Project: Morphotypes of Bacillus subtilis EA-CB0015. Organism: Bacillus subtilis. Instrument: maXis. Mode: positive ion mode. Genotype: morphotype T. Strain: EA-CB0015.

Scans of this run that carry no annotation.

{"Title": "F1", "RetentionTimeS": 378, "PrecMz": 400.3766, "peak_mz": [102.0957, 109.1058, 115.9682, 247.9294, 283.2604, 284.2716, 294.3140, 338.3387, 339.3438, 373.9661, 382.3663, 400.3759], "I": [7, 3, 3, 2, 25, 3, 2, 100, 38, 4, 8, 85]}

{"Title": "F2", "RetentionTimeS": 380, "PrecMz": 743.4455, "peak_mz": [102.0598, 115.0875, 131.0901, 169.1345, 187.1400, 195.0072, 198.1249, 226.1177, 231.1012, 244.1401, 281.1612, 292.1288, 309.1563, 310.1404, 310.3101, 311.3118, 325.1825, 327.1680, 328.1765, 328.3239, 330.1608, 412.3494, 440.3389, 441.3422, 554.4176, 555.4166, 575.3141, 743.4501], "I": [18, 44, 9, 11, 11, 8, 27, 100, 18, 7, 9, 7, 15, 8, 24, 9, 11, 21, 12, 8, 8, 16, 34, 11, 18, 8, 19, 13]}

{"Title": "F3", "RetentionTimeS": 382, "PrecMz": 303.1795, "peak_mz": [107.9931, 121.0170, 124.0899, 135.0222, 137.0087, 146.0121, 153.0051, 155.0188, 156.0202, 157.0177, 165.9806, 166.0606, 166.9828, 167.9688, 171.0146, 172.0146, 173.0110, 179.1086, 183.9911, 190.0297, 203.1001, 212.0405, 221.0995, 222.0879, 237.0958, 284.0706, 300.0832, 300.9926], "I": [3, 8, 3, 3, 9, 3, 5, 40, 3, 7, 43, 3, 4, 9, 100, 18, 10, 3, 4, 3, 3, 3, 7, 3, 14, 3, 5, 20]}

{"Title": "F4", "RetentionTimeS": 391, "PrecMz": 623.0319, "peak_mz": [125.9938, 267.9406, 269.9366, 287.9475, 289.9415, 290.9256, 291.9381, 309.9511, 331.9523, 351.9574, 352.9400, 353.9563, 373.9632, 393.9696, 395.9663, 413.9768, 415.9717, 416.9598, 455.9869, 457.9829, 475.9943, 477.9875, 478.9904, 540.0051, 541.0092, 558.0162, 559.0187, 623.0312], "I": [4, 4, 4, 5, 6, 6, 6, 4, 13, 9, 4, 4, 5, 23, 4, 15, 16, 4, 23, 7, 25, 42, 6, 100, 14, 33, 4, 95]}

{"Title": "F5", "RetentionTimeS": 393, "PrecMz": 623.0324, "peak_mz": [269.9403, 289.9425, 290.9265, 291.9399, 329.9571, 331.9523, 349.9648, 351.9601, 352.9439, 353.9537, 371.9687, 373.9616, 391.9711, 393.9694, 395.9634, 413.9739, 415.9711, 416.9618, 455.9867, 457.9810, 475.9924, 477.9889, 478.9839, 540.0047, 541.0070, 558.0146, 559.0180, 623.0295], "I": [4, 11, 6, 6, 5, 14, 5, 11, 5, 5, 4, 4, 4, 25, 4, 14, 15, 4, 22, 5, 24, 43, 5, 100, 13, 37, 5, 86]}

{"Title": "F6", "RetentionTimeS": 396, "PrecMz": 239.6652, "peak_mz": [106.0687, 136.0701, 137.0741, 143.0720, 151.0929, 154.1143, 165.1089, 171.1054, 177.1663, 181.0863, 188.0072, 195.1088, 196.0834, 196.1151, 204.1187, 205.0587, 210.1514, 210.9381, 218.0877, 218.1354, 224.0890, 225.1415, 225.1637, 226.1502, 228.0843, 230.9774], "I": [6, 6, 9, 7, 7, 8, 15, 7, 4, 15, 4, 10, 4, 6, 27, 5, 4, 4, 4, 100, 4, 10, 6, 7, 4, 4]}

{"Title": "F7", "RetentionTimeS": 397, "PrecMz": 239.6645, "peak_mz": [122.0962, 134.0996, 140.0992, 143.0726, 151.0939, 156.0807, 157.0904, 165.1062, 171.1074, 173.9111, 174.0846, 175.0871, 181.0884, 189.1036, 195.1042, 195.2376, 196.0980, 203.1109, 204.1190, 218.1344, 219.1364, 224.1285, 225.1445, 226.1441, 230.1012], "I": [4, 4, 3, 5, 5, 3, 4, 14, 4, 2, 2, 3, 5, 6, 4, 2, 3, 5, 42, 100, 4, 4, 3, 2, 2]}

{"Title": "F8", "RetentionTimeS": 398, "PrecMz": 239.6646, "peak_mz": [97.1063, 122.9624, 129.0608, 137.0998, 143.0819, 156.0839, 164.9859, 165.1000, 170.0892, 179.1202, 184.0918, 190.1002, 195.1503, 204.1193, 211.0264, 213.1368, 215.0752, 218.1370, 224.8662, 227.1745], "I": [13, 13, 19, 16, 17, 14, 24, 19, 17, 14, 16, 19, 23, 17, 14, 17, 17, 100, 20, 14]}

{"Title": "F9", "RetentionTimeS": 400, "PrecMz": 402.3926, "peak_mz": [102.0954, 150.1140, 340.3552, 341.3594, 342.3617, 384.3803, 402.3922], "I": [4, 2, 90, 19, 3, 5, 100]}

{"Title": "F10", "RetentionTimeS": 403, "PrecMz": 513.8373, "peak_mz": [102.0548, 132.1046, 139.1147, 173.0230, 185.1646, 198.9770, 199.1814, 201.1234, 212.2019, 215.0991, 227.1756, 229.1077, 229.1800, 256.2607, 264.0702, 267.2616, 283.2635, 297.2007, 314.2273, 328.1848, 341.3037, 342.2148, 342.3040, 343.3114, 409.3130, 410.1815, 441.2704, 455.3155], "I": [9, 9, 7, 7, 14, 6, 34, 43, 9, 8, 31, 14, 8, 14, 6, 6, 7, 6, 20, 12, 100, 18, 17, 9, 7, 7, 15, 18]}

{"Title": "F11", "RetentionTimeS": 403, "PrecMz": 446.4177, "peak_mz": [114.0972, 132.1023, 146.1199, 159.0713, 194.0993, 226.0505, 254.9974, 296.3403, 322.3497, 337.0972, 340.3585, 341.3533, 382.3606, 384.2343, 384.3801, 385.3850, 386.3882, 403.2645, 443.3237, 446.4189], "I": [3, 7, 13, 2, 3, 2, 2, 4, 6, 2, 12, 3, 2, 2, 97, 30, 5, 2, 3, 100]}

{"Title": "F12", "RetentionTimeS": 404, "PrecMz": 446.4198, "peak_mz": [111.0617, 132.1028, 135.0085, 144.0071, 146.1211, 147.1260, 194.1325, 260.9959, 296.3270, 297.3298, 340.3550, 341.3604, 384.3811, 385.3889, 386.3420, 386.3887, 443.3311, 444.3203, 446.4190], "I": [2, 11, 2, 4, 7, 3, 3, 2, 5, 2, 7, 2, 100, 23, 3, 5, 4, 3, 58]}

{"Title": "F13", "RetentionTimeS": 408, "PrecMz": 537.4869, "peak_mz": [95.0918, 102.0961, 108.0983, 123.1207, 148.0441, 181.1332, 185.1750, 192.1032, 195.0034, 203.0636, 212.2012, 223.0952, 239.2414, 244.0641, 264.0729, 274.0545, 283.2636, 284.1767, 284.2704, 316.1820, 339.2520, 340.3180, 341.3265, 366.2674, 370.2180, 376.7880, 537.4788], "I": [20, 10, 5, 7, 5, 6, 5, 6, 5, 6, 5, 5, 7, 7, 5, 5, 27, 6, 11, 5, 5, 100, 7, 5, 6, 5, 15]}

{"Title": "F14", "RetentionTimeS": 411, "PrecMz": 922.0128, "peak_mz": [223.1259, 251.2305, 303.1177, 333.0311, 385.1774, 437.1993, 441.2118, 511.3137, 531.2583, 552.2382, 629.1778, 922.0133], "I": [5, 5, 4, 5, 4, 5, 4, 4, 4, 4, 5, 100]}

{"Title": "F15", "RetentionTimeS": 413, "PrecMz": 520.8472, "peak_mz": [102.0586, 132.1057, 135.0820, 156.1013, 183.1173, 185.1666, 191.1771, 199.1800, 200.1864, 201.1250, 202.1290, 209.1876, 215.1035, 226.2134, 227.1740, 228.1758, 229.1171, 245.1846, 328.1862, 328.2471, 338.2325, 342.2072, 356.2420, 357.2475, 360.2240, 441.2693, 442.2788, 469.3295], "I": [33, 32, 5, 8, 8, 11, 5, 55, 8, 36, 8, 7, 7, 24, 42, 11, 22, 12, 19, 16, 10, 6, 100, 18, 7, 15, 5, 25]}

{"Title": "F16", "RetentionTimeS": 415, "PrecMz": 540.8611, "peak_mz": [102.0607, 151.1514, 185.1687, 186.1501, 187.1071, 195.1763, 199.1819, 201.1221, 212.2010, 213.1594, 213.2067, 215.0978, 227.1749, 229.1187, 296.2240, 314.2217, 315.2338, 328.1853, 329.1942, 342.2253, 343.2306, 396.2402, 414.2588, 441.2690, 455.2925, 513.3289, 537.4822, 538.4833], "I": [54, 13, 25, 34, 17, 15, 32, 45, 100, 20, 19, 20, 59, 31, 15, 22, 17, 63, 16, 62, 26, 14, 22, 22, 17, 41, 14, 19]}

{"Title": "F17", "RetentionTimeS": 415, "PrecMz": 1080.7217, "peak_mz": [186.1495, 199.1748, 213.1595, 227.1802, 228.1843, 299.2317, 314.2316, 328.1838, 342.2270, 343.2282, 414.2551, 437.2854, 441.2706, 442.2668, 455.3073, 456.3155, 513.3263, 550.3779, 554.3542, 568.3942, 569.4021, 570.4069, 578.2881, 667.4673, 668.4655, 739.4918, 1078.6575, 1080.7208], "I": [18, 17, 15, 17, 12, 30, 10, 36, 96, 20, 21, 10, 100, 30, 96, 30, 10, 11, 14, 52, 26, 10, 11, 28, 9, 19, 16, 49]}

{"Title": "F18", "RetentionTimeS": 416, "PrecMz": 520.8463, "peak_mz": [102.0598, 132.1019, 185.1704, 199.1827, 200.1803, 201.1240, 209.1917, 213.1583, 215.1025, 226.2152, 227.1756, 227.2212, 228.1759, 229.1161, 245.1900, 267.2365, 300.1894, 310.2354, 328.1834, 328.2454, 338.2288, 342.1961, 356.1936, 356.2373, 357.2426, 441.2682, 469.3225, 470.3349], "I": [35, 47, 11, 63, 15, 61, 20, 17, 11, 44, 70, 10, 8, 13, 11, 7, 12, 8, 23, 28, 7, 13, 11, 100, 16, 31, 33, 18]}

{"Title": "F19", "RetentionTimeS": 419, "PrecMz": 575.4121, "peak_mz": [117.0204, 140.0721, 157.0924, 164.9367, 167.1131, 189.0650, 203.1574, 212.9349, 217.1606, 219.1732, 229.0157, 235.1338, 237.0016, 248.9758, 259.1768, 263.0417, 300.2460, 300.2873, 301.2817, 318.2946, 354.1442, 370.6880, 379.1678, 409.9174, 516.4307, 522.2112, 554.2512, 575.4111], "I": [1, 2, 1, 1, 1, 1, 1, 2, 2, 11, 1, 1, 1, 2, 2, 2, 1, 17, 1, 2, 1, 1, 1, 1, 1, 1, 2, 100]}

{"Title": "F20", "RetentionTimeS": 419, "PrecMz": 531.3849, "peak_mz": [133.1010, 149.0955, 219.1747, 256.2626, 257.2593, 274.2731, 305.2057, 531.3842], "I": [3, 2, 56, 100, 2, 7, 2, 85]}

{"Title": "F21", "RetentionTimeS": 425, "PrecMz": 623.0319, "peak_mz": [204.9755, 269.9351, 287.9474, 289.9430, 290.9257, 309.9525, 329.9577, 331.9520, 333.9489, 349.9637, 351.9605, 352.9438, 353.9565, 391.9746, 393.9690, 395.9643, 413.9748, 415.9714, 455.9872, 457.9837, 475.9917, 477.9880, 478.9852, 540.0056, 541.0087, 558.0149, 559.0172, 623.0325], "I": [4, 5, 5, 7, 4, 4, 5, 14, 4, 4, 11, 4, 5, 4, 28, 4, 17, 13, 23, 7, 24, 36, 4, 100, 9, 34, 5, 85]}

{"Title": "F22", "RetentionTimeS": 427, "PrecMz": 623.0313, "peak_mz": [267.9418, 269.9359, 287.9439, 289.9434, 290.9280, 291.9368, 311.9447, 331.9533, 333.9491, 351.9587, 352.9435, 353.9545, 373.9594, 393.9706, 395.9647, 413.9755, 415.9707, 455.9862, 457.9821, 475.9920, 477.9880, 478.9825, 494.0035, 540.0065, 541.0070, 558.0170, 559.0198, 623.0315], "I": [4, 4, 6, 6, 4, 6, 4, 12, 5, 8, 5, 6, 4, 25, 4, 14, 16, 21, 7, 27, 44, 5, 4, 100, 14, 35, 4, 86]}

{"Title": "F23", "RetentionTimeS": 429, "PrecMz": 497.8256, "peak_mz": [102.0586, 130.0528, 181.1589, 183.1138, 185.1649, 198.1808, 199.1813, 200.1833, 201.1232, 213.1605, 215.1017, 227.1746, 228.1821, 229.1187, 245.1854, 282.1843, 282.2084, 300.2212, 310.1976, 311.2009, 328.1821, 328.2098, 329.2130, 342.2052, 360.2110, 395.2729, 423.2830, 441.2873], "I": [25, 17, 47, 25, 28, 14, 100, 25, 77, 15, 18, 93, 17, 39, 23, 14, 16, 12, 59, 16, 53, 37, 21, 32, 16, 17, 19, 35]}

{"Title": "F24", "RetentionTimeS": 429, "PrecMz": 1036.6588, "peak_mz": [199.1821, 201.1235, 223.1698, 227.1732, 228.1810, 229.1180, 245.1835, 328.1837, 342.2000, 352.2125, 360.2126, 370.2219, 441.2699, 442.2721, 459.2811, 465.2940, 483.3089, 554.3443, 572.3647, 578.3825, 579.3907, 596.3930, 597.3923, 677.4510, 685.4478, 686.4506, 1032.5895, 1036.6584], "I": [26, 28, 27, 57, 29, 45, 49, 53, 48, 25, 46, 30, 77, 37, 29, 76, 48, 25, 20, 67, 33, 24, 24, 34, 100, 50, 21, 46]}

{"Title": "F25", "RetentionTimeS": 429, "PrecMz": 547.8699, "peak_mz": [101.0614, 102.0582, 185.1676, 186.1496, 191.1792, 199.1811, 201.1238, 213.1580, 215.1001, 226.2179, 227.1752, 227.2187, 229.1180, 244.2264, 299.2333, 328.1856, 328.2460, 329.1858, 338.2407, 342.2028, 356.2445, 357.2436, 414.2558, 441.2656, 455.2824, 469.3232, 513.3273, 514.3411], "I": [12, 64, 25, 35, 15, 52, 49, 22, 28, 97, 54, 16, 20, 12, 17, 68, 40, 29, 13, 23, 100, 22, 25, 28, 26, 16, 37, 15]}

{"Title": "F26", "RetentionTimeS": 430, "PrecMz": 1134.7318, "peak_mz": [194.9958, 227.1745, 279.1155, 328.1931, 328.2426, 329.1814, 339.2243, 356.2422, 357.2406, 441.2770, 463.2560, 582.3898, 746.5158, 779.4964, 780.4732, 818.4991, 819.4846, 820.4860, 820.5261, 950.5872, 1016.6332, 1038.5911, 1040.6515, 1062.6654, 1063.6288, 1063.6735, 1098.5286, 1134.7324], "I": [4, 4, 3, 4, 4, 4, 6, 7, 6, 6, 4, 5, 4, 23, 6, 15, 10, 4, 5, 4, 9, 6, 4, 8, 4, 7, 5, 100]}

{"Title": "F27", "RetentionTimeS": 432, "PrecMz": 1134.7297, "peak_mz": [97.1024, 192.9899, 195.0103, 275.1734, 328.1801, 339.1296, 339.2216, 356.2393, 357.2469, 423.1953, 425.1848, 441.2660, 544.4561, 551.5094, 583.4155, 634.2955, 667.4312, 746.5008, 779.4113, 779.4926, 780.4990, 818.4974, 819.4949, 914.9689, 1062.6704, 1078.7638, 1132.7106, 1134.7323], "I": [3, 3, 6, 3, 5, 4, 4, 3, 6, 4, 3, 3, 3, 3, 3, 3, 3, 6, 3, 22, 7, 22, 9, 3, 3, 3, 12, 100]}

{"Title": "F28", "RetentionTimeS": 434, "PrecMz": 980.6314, "peak_mz": [185.1643, 199.1776, 201.1236, 213.1609, 227.1743, 229.1163, 231.1681, 310.1949, 315.2658, 326.2345, 328.1988, 329.1746, 329.2152, 342.2003, 395.2658, 423.2813, 441.2762, 442.2790, 443.2330, 445.2723, 536.3611, 540.3662, 554.3782, 555.3563, 653.4323, 671.4330, 672.4337, 980.6334], "I": [20, 22, 14, 16, 77, 15, 25, 37, 15, 20, 54, 15, 14, 34, 25, 34, 62, 14, 16, 15, 14, 33, 32, 14, 33, 100, 39, 59]}

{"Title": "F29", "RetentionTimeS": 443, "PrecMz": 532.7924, "peak_mz": [102.0932, 123.0869, 132.1032, 135.1203, 199.1759, 228.2311, 229.2328, 264.0675, 304.1168, 324.2123, 356.1156, 374.7145, 386.1148, 416.1281, 425.2030, 427.1920, 441.2039, 483.2118, 493.1982, 497.1907, 499.1870, 511.2058, 513.2035, 515.2039, 527.2202, 530.2214, 530.4020, 532.7969], "I": [11, 6, 9, 7, 6, 100, 19, 7, 6, 9, 6, 8, 5, 10, 12, 5, 7, 15, 5, 17, 10, 5, 7, 8, 6, 6, 50, 6]}

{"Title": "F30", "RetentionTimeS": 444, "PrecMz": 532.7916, "peak_mz": [97.1031, 102.0602, 132.1032, 181.1462, 196.1730, 228.2319, 229.2347, 245.1870, 256.2591, 259.0949, 264.0739, 296.2153, 299.1924, 356.1082, 372.1665, 372.6828, 409.3232, 425.2005, 427.1956, 438.1936, 467.1970, 469.1945, 483.2104, 497.1808, 498.1799, 499.1875, 515.1354, 530.4069], "I": [4, 9, 17, 4, 5, 100, 13, 7, 4, 5, 7, 5, 5, 6, 7, 5, 4, 5, 5, 5, 8, 5, 13, 8, 5, 11, 5, 41]}

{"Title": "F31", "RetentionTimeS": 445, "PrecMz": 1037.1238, "peak_mz": [199.1817, 227.1759, 229.1178, 326.2396, 328.1860, 342.1882, 342.2262, 356.2448, 395.2613, 437.2938, 441.2750, 455.3086, 459.2327, 459.2821, 568.3941, 572.3633, 668.4635, 683.4353, 685.4482, 686.4540, 703.4080, 1008.6701, 1009.6550, 1030.6415, 1031.6564, 1032.6486, 1033.6577, 1034.6525], "I": [5, 7, 10, 4, 6, 5, 6, 4, 4, 5, 15, 5, 5, 4, 11, 8, 4, 4, 24, 12, 9, 16, 11, 4, 12, 100, 67, 22]}

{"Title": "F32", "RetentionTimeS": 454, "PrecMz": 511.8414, "peak_mz": [102.0582, 130.0546, 183.1131, 185.1642, 191.1788, 199.1793, 200.1826, 201.1234, 209.1884, 213.1575, 215.1038, 227.1743, 228.1825, 229.1190, 245.1847, 256.2661, 283.2581, 310.2425, 324.2054, 328.1855, 338.2292, 342.2029, 356.2398, 360.2129, 395.2638, 441.2677, 442.2622, 455.2793], "I": [26, 15, 22, 28, 14, 93, 22, 75, 40, 25, 18, 100, 14, 40, 25, 15, 13, 14, 16, 46, 50, 58, 29, 13, 19, 32, 17, 18]}

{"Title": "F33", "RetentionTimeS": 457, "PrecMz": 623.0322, "peak_mz": [204.9728, 269.9366, 287.9466, 289.9423, 290.9240, 291.9366, 309.9510, 329.9542, 331.9527, 351.9554, 352.9454, 353.9523, 373.9612, 391.9723, 393.9682, 413.9746, 415.9688, 416.9603, 455.9853, 457.9814, 475.9939, 477.9877, 478.9853, 540.0045, 541.0057, 558.0170, 559.0182, 623.0303], "I": [4, 5, 5, 7, 4, 5, 4, 5, 12, 7, 4, 6, 5, 4, 21, 13, 15, 4, 19, 7, 21, 39, 5, 96, 14, 32, 4, 100]}

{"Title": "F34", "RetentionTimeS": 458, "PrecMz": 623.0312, "peak_mz": [125.9928, 269.9371, 287.9474, 289.9431, 290.9276, 291.9396, 311.9469, 329.9597, 331.9529, 333.9503, 351.9596, 352.9413, 353.9525, 373.9590, 393.9704, 395.9622, 413.9751, 415.9709, 455.9861, 457.9815, 475.9925, 477.9884, 478.9924, 540.0059, 541.0094, 558.0170, 559.0156, 623.0328], "I": [5, 5, 6, 7, 6, 5, 4, 4, 16, 4, 10, 4, 6, 5, 23, 4, 16, 16, 18, 7, 23, 40, 5, 100, 11, 33, 4, 79]}

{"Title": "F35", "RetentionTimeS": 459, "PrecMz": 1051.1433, "peak_mz": [199.1740, 227.1769, 229.1216, 245.1898, 328.1900, 338.2242, 342.2037, 433.2974, 441.2710, 442.2735, 469.3246, 470.3233, 554.3391, 564.4033, 572.3555, 582.4094, 667.4402, 681.5014, 685.4455, 686.4490, 909.5948, 1022.6760, 1023.6777, 1024.6989, 1045.6731, 1046.6660, 1047.6685, 1048.6710], "I": [3, 6, 3, 3, 4, 3, 4, 4, 9, 4, 4, 3, 4, 6, 3, 13, 4, 4, 20, 5, 4, 15, 10, 5, 13, 100, 59, 18]}

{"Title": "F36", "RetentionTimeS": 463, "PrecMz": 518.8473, "peak_mz": [102.0586, 130.0498, 132.1071, 191.1825, 199.1805, 201.1231, 209.1903, 226.2182, 227.1747, 228.1796, 229.1176, 243.1349, 245.1874, 267.2449, 283.2047, 297.1823, 310.2335, 328.2453, 338.2316, 340.2550, 342.1995, 343.2051, 356.2411, 357.3072, 410.2704, 451.3114, 455.2843, 456.2921], "I": [15, 8, 9, 9, 100, 58, 36, 16, 84, 10, 38, 13, 16, 14, 8, 11, 16, 13, 43, 14, 70, 12, 33, 9, 9, 9, 39, 11]}

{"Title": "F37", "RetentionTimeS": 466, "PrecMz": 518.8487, "peak_mz": [102.0602, 130.0504, 183.1146, 185.1644, 199.1803, 200.1826, 201.1238, 202.1257, 209.1887, 223.2042, 227.1748, 228.1787, 229.1161, 245.1826, 296.1938, 324.2444, 328.1847, 329.1905, 338.2298, 342.2006, 342.2657, 352.2487, 356.2422, 370.2555, 441.2699, 451.3226, 455.2850, 469.3258], "I": [26, 20, 23, 18, 92, 16, 66, 14, 31, 18, 100, 16, 65, 24, 26, 14, 38, 17, 22, 54, 14, 20, 15, 17, 24, 16, 28, 14]}

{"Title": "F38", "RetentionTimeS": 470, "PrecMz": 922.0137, "peak_mz": [183.1152, 186.1750, 199.1827, 201.1176, 209.1644, 229.1099, 229.9566, 301.1171, 326.1933, 328.2319, 344.2577, 441.2450, 457.3248, 523.4688, 524.4743, 525.4782, 582.4028, 672.4569, 677.4989, 677.9771, 685.4271, 685.4656, 789.9973, 823.5871, 825.5757, 922.0161], "I": [7, 6, 6, 5, 6, 5, 5, 21, 7, 5, 5, 8, 7, 35, 34, 9, 5, 5, 5, 7, 5, 7, 8, 6, 5, 100]}

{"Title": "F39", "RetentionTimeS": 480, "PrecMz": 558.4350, "peak_mz": [102.0963, 256.2629, 257.2658, 558.4361], "I": [3, 100, 17, 30]}

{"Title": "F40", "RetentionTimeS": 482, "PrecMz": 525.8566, "peak_mz": [102.0592, 109.1009, 130.0529, 133.1038, 147.0790, 183.1131, 185.1712, 199.1810, 200.1828, 201.1228, 213.1575, 215.1022, 219.2124, 227.1766, 228.1796, 229.1194, 237.2248, 296.2003, 328.1836, 338.2623, 342.2053, 366.2635, 367.2621, 384.2708, 396.2640, 441.2660, 469.3727, 523.4694], "I": [20, 12, 15, 100, 12, 15, 13, 78, 15, 42, 12, 13, 18, 83, 15, 42, 17, 12, 53, 14, 28, 38, 18, 25, 12, 27, 11, 21]}

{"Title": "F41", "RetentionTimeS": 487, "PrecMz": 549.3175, "peak_mz": [111.1205, 123.1151, 158.0548, 175.0341, 223.1042, 234.0958, 240.1493, 257.2498, 270.1437, 279.1205, 315.1622, 318.0714, 318.1215, 322.9972, 323.1380, 365.2516, 401.2342, 402.2302, 412.1322, 425.1856, 473.4094, 490.2150, 546.3351, 549.3141], "I": [3, 3, 3, 4, 3, 4, 3, 3, 3, 3, 8, 3, 3, 3, 4, 3, 11, 3, 3, 3, 3, 3, 3, 100]}

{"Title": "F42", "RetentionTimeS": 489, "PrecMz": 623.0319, "peak_mz": [245.9374, 269.9376, 287.9470, 289.9426, 290.9255, 291.9377, 329.9565, 331.9541, 333.9473, 349.9650, 351.9579, 353.9547, 373.9644, 393.9699, 395.9599, 411.9826, 413.9768, 415.9690, 455.9846, 457.9844, 475.9926, 477.9879, 478.9846, 540.0053, 541.0051, 558.0162, 559.0175, 623.0325], "I": [4, 6, 5, 9, 5, 5, 6, 12, 5, 6, 10, 4, 5, 30, 4, 4, 18, 16, 23, 6, 28, 41, 5, 100, 11, 32, 4, 84]}

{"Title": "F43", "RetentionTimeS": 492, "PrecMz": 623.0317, "peak_mz": [168.0042, 269.9355, 287.9441, 289.9415, 290.9265, 291.9367, 329.9590, 331.9508, 333.9471, 351.9591, 352.9441, 353.9552, 373.9613, 393.9697, 395.9700, 413.9749, 415.9700, 455.9846, 457.9805, 475.9924, 477.9875, 478.9841, 540.0051, 541.0044, 558.0156, 559.0165, 623.0316], "I": [4, 5, 4, 5, 5, 5, 4, 13, 4, 7, 4, 7, 4, 25, 4, 13, 15, 21, 6, 24, 41, 5, 100, 12, 35, 4, 92]}

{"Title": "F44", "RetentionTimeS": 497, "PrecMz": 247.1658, "peak_mz": [107.0628, 124.0892, 125.0858, 137.0968, 148.0872, 163.1006, 165.1154], "I": [10, 100, 7, 6, 6, 7, 17]}

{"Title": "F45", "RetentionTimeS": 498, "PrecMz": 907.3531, "peak_mz": [120.0913, 299.2549, 515.1980, 537.4801, 650.2187, 690.2471, 739.4525, 767.2927, 768.2903, 769.2988, 808.3253, 886.3660, 887.3685, 887.3983, 903.5776, 907.3525], "I": [1, 1, 1, 1, 1, 1, 1, 1, 1, 1, 1, 1, 1, 2, 1, 100]}

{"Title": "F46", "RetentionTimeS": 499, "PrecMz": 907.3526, "peak_mz": [109.1004, 119.0872, 135.1194, 195.0065, 207.2055, 219.0985, 237.1217, 251.1208, 277.1790, 298.8972, 477.3928, 523.3040, 523.4633, 537.4976, 538.4786, 722.4720, 739.3753, 739.4525, 767.4697, 886.3617, 907.3516], "I": [4, 11, 4, 5, 4, 4, 4, 3, 4, 4, 3, 6, 4, 10, 5, 6, 4, 16, 4, 4, 100]}

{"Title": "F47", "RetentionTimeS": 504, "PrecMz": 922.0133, "peak_mz": [109.0901, 161.0863, 198.9726, 205.1159, 259.1634, 261.1697, 265.9448, 277.0860, 301.9603, 314.2707, 331.1890, 381.1542, 393.3134, 413.2682, 452.2079, 476.3745, 535.4507, 536.2984, 537.4894, 567.9721, 754.4737, 919.5465, 922.0150], "I": [4, 4, 12, 3, 6, 5, 3, 5, 3, 3, 4, 4, 4, 5, 3, 3, 4, 4, 7, 3, 5, 4, 100]}

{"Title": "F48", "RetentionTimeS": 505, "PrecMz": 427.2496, "peak_mz": [164.9877, 179.0002, 194.9950, 196.9796, 197.0112, 198.9888, 199.9906, 212.9740, 213.0067, 214.9837, 217.0014, 217.9952, 229.0033, 231.0148, 232.9965, 234.9969, 247.0126, 248.0121, 249.0077, 265.0758, 266.0775, 267.0739, 279.0918, 281.0580, 282.0718, 284.0886, 297.0625, 427.2553], "I": [10, 40, 16, 9, 43, 38, 14, 10, 55, 42, 34, 8, 54, 22, 55, 16, 100, 26, 8, 42, 8, 10, 9, 12, 10, 8, 8, 37]}

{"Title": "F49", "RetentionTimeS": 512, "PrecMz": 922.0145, "peak_mz": [105.0736, 198.9759, 225.8874, 231.1265, 242.1228, 242.8669, 243.8755, 253.2484, 292.8089, 300.8136, 328.8154, 329.1605, 371.7884, 421.2752, 477.2510, 523.4673, 524.4844, 537.4867, 539.4856, 552.2477, 632.3077, 666.4384, 739.4659, 753.4601, 754.4727, 790.0022, 813.2864, 922.0088], "I": [3, 10, 4, 3, 3, 3, 4, 4, 4, 3, 3, 4, 3, 3, 4, 6, 6, 9, 5, 3, 3, 3, 4, 11, 3, 4, 3, 100]}

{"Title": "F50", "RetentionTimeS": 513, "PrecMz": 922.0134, "peak_mz": [145.9956, 195.0178, 197.8513, 198.9801, 200.9631, 219.9097, 222.1403, 241.9712, 263.0906, 285.8146, 301.1051, 313.9897, 348.0043, 363.2836, 420.3571, 463.1304, 463.2164, 523.4774, 537.4962, 563.9998, 745.3591, 753.4671, 755.3976, 793.3040, 805.4018, 918.5837, 922.0164], "I": [4, 4, 4, 9, 4, 4, 4, 5, 4, 4, 4, 5, 4, 4, 4, 4, 4, 11, 4, 4, 4, 21, 5, 5, 4, 4, 100]}

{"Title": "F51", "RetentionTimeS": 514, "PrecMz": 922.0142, "peak_mz": [109.1045, 111.1198, 123.1191, 139.1127, 190.8991, 195.0106, 198.9762, 225.2220, 259.1721, 285.2469, 299.2560, 306.1565, 367.8498, 381.2847, 433.9414, 470.1072, 523.4758, 524.4715, 537.4964, 626.9885, 677.9859, 722.4705, 725.4384, 753.4639, 754.4586, 767.3851, 789.9903, 922.0134], "I": [5, 7, 5, 5, 6, 4, 7, 6, 5, 5, 5, 5, 6, 5, 5, 5, 9, 9, 5, 5, 5, 6, 5, 10, 5, 5, 5, 100]}
